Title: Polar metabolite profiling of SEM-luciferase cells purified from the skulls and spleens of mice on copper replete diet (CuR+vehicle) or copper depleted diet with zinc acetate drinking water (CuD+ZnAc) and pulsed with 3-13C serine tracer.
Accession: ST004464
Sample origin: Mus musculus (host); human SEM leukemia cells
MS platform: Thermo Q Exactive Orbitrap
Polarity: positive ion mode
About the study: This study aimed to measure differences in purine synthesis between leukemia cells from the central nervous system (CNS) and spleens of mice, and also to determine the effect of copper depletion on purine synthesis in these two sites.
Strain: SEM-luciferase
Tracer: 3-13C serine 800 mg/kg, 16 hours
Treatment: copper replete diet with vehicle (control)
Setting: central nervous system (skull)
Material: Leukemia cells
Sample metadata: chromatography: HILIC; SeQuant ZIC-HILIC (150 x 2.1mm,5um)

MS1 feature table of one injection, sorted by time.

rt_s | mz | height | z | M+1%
480 | 406.101 | 1.0e6 | - | -
480 | 412.367 | 6.3e5 | - | -
480 | 97.028 | 5.6e5 | - | -
480 | 717.082 | 5.0e5 | - | -
480 | 576.376 | 5.0e5 | - | -
480 | 233.108 | 4.8e5 | - | -
480 | 286.239 | 4.6e5 | - | -
480 | 331.031 | 4.3e5 | - | -
480 | 132.101 | 4.0e5 | - | -
480 | 231.093 | 3.9e5 | - | -
480 | 377.184 | 3.9e5 | - | -
480 | 302.232 | 3.4e5 | - | -
480 | 420.309 | 3.4e5 | - | -
480 | 154.100 | 2.7e5 | - | -
480 | 87.016 | 2.1e5 | - | -
480 | 251.179 | 2.1e5 | - | -
480 | 71.939 | 1.8e5 | - | -
480 | 796.589 | 1.7e5 | - | -
480 | 71.938 | 1.6e5 | - | -
482 | 386.007 | 7.5e5 | - | -
482 | 419.059 | 5.6e5 | - | -
482 | 228.107 | 4.9e5 | - | -
482 | 426.025 | 4.9e5 | - | -
482 | 316.046 | 4.4e5 | - | -
482 | 392.014 | 3.4e5 | - | -
482 | 190.049 | 2.6e5 | - | -
482 | 207.016 | 2.3e5 | - | -
482 | 159.112 | 2.2e5 | - | -
482 | 114.115 | 2.1e5 | - | -
482 | 152.070 | 2.0e5 | - | -
483 | 686.064 | 8.4e5 | - | -
483 | 367.131 | 6.1e5 | - | -
483 | 239.144 | 4.7e5 | - | -
483 | 805.131 | 4.3e5 | - | -
483 | 118.122 | 2.4e5 | - | -
483 | 119.035 | 2.2e5 | - | -
484 | 620.047 | 6.9e5 | - | -
484 | 169.985 | 6.6e5 | - | -
484 | 460.176 | 4.6e5 | - | -
484 | 480.053 | 4.4e5 | - | -
